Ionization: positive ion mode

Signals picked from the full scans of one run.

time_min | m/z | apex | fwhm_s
13.77 | 100.011 | 1.9e1 | 25
13.77 | 326.311 | 1.7e1 | 4
13.77 | 526.426 | 1.6e1 | 5
13.78 | 607.249 | 4.3e1 | 5
13.78 | 435.248 | 3.1e1 | 5
13.78 | 182.961 | 2.9e1 | 11
13.78 | 546.397 | 2.5e1 | 4
13.78 | 165.989 | 2.1e1 | 16
13.79 | 482.325 | 3.3e1 | 3
13.80 | 140.995 | 3.8e1 | 9
13.81 | 781.362 | 1.9e1 | 8
13.82 | 545.380 | 4.6e1 | 10
13.82 | 491.173 | 3.9e1 | 7
13.82 | 563.384 | 3.1e1 | 5
13.82 | 465.262 | 2.3e1 | 6
13.82 | 335.260 | 1.9e1 | 5
13.83 | 418.248 | 2.5e1 | 4
13.83 | 517.372 | 1.6e1 | 4
13.83 | 795.531 | 1.6e1 | 4
13.83 | 468.386 | 2.2e1 | 4
13.83 | 241.890 | 2.1e1 | 8
13.85 | 241.884 | 1.8e1 | 6
13.85 | 155.010 | 1.6e1 | 5
13.86 | 482.407 | 2.3e1 | 4
13.86 | 599.405 | 1.5e1 | 8
13.87 | 600.418 | 1.5e1 | 6
13.88 | 435.246 | 2.4e1 | 4
13.88 | 452.388 | 2.2e1 | 4
13.88 | 447.245 | 1.6e1 | 4
13.88 | 364.334 | 1.8e1 | 4
13.88 | 394.353 | 1.8e1 | 5
13.89 | 394.343 | 2.5e1 | 5
13.90 | 145.958 | 3.3e1 | 10
13.90 | 380.331 | 1.4e1 | 5
13.91 | 337.272 | 6.2e1 | 5
13.91 | 311.263 | 3.0e1 | 4
13.91 | 408.368 | 2.8e1 | 6
13.91 | 115.963 | 2.8e1 | 4
13.91 | 363.309 | 1.7e1 | 5
13.92 | 142.991 | 2.1e1 | 5
13.93 | 101.070 | 2.4e1 | 11
13.93 | 158.958 | 2.2e1 | 7
13.93 | 702.536 | 1.8e1 | 9
13.95 | 340.362 | 5.9e1 | 7
13.97 | 245.228 | 1.6e1 | 4
13.98 | 165.993 | 1.6e1 | 5
13.99 | 113.015 | 3.6e1 | 40
13.99 | 112.518 | 3.3e1 | 27
13.99 | 508.331 | 2.3e1 | 4
13.99 | 165.988 | 1.7e1 | 5
13.99 | 113.961 | 1.5e1 | 3
13.99 | 457.229 | 2.4e1 | 5
14.01 | 140.998 | 3.7e1 | 27
14.01 | 418.248 | 2.3e1 | 5
14.02 | 337.278 | 4.9e1 | 3
14.02 | 243.886 | 4.7e1 | 25
14.02 | 617.415 | 3.7e1 | 6
14.02 | 115.965 | 2.6e1 | 20
14.03 | 599.403 | 4.9e1 | 5
14.03 | 665.407 | 1.5e1 | 4
14.04 | 600.412 | 3.7e1 | 8
14.04 | 141.986 | 3.5e1 | 3
14.04 | 223.992 | 2.1e1 | 5
14.04 | 158.967 | 1.9e1 | 8
14.05 | 184.986 | 7.4e1 | 14
14.05 | 143.961 | 6.0e1 | 17
14.05 | 491.171 | 2.1e1 | 2
14.05 | 336.305 | 1.7e1 | 4
14.06 | 340.359 | 3.3e1 | 7
14.06 | 142.985 | 2.0e1 | 5
14.09 | 165.985 | 2.1e1 | 5
14.09 | 445.113 | 1.8e1 | 3
14.10 | 355.283 | 5.5e1 | 6
14.11 | 243.888 | 4.6e1 | 4
14.11 | 182.963 | 3.1e1 | 13
14.12 | 113.966 | 1.5e1 | 6
14.13 | 245.231 | 2.4e1 | 6
14.14 | 186.981 | 3.1e1 | 5
14.14 | 144.979 | 1.7e1 | 8
14.15 | 101.072 | 3.2e1 | 21
14.17 | 332.143 | 5.2e1 | 5
14.17 | 611.365 | 3.8e1 | 4
14.18 | 333.150 | 8.2e1 | 3
14.18 | 435.077 | 3.2e1 | 4
14.18 | 195.134 | 2.9e1 | 4
14.18 | 437.076 | 2.0e1 | 4
14.18 | 320.261 | 1.9e1 | 4
14.18 | 100.013 | 1.5e1 | 3
14.19 | 339.147 | 3.7e1 | 3
14.19 | 951.495 | 1.7e1 | 3
14.20 | 610.361 | 7.4e1 | 4
14.20 | 452.391 | 6.2e1 | 6
14.20 | 417.234 | 4.5e1 | 5
14.20 | 109.102 | 3.1e1 | 4
14.20 | 635.373 | 1.6e1 | 3
14.21 | 1045.607 | 8.5e1 | 5
14.22 | 141.984 | 3.8e1 | 5
14.23 | 870.302 | 2.0e1 | 4
14.24 | 707.391 | 6.9e1 | 3
14.24 | 425.287 | 3.9e1 | 2
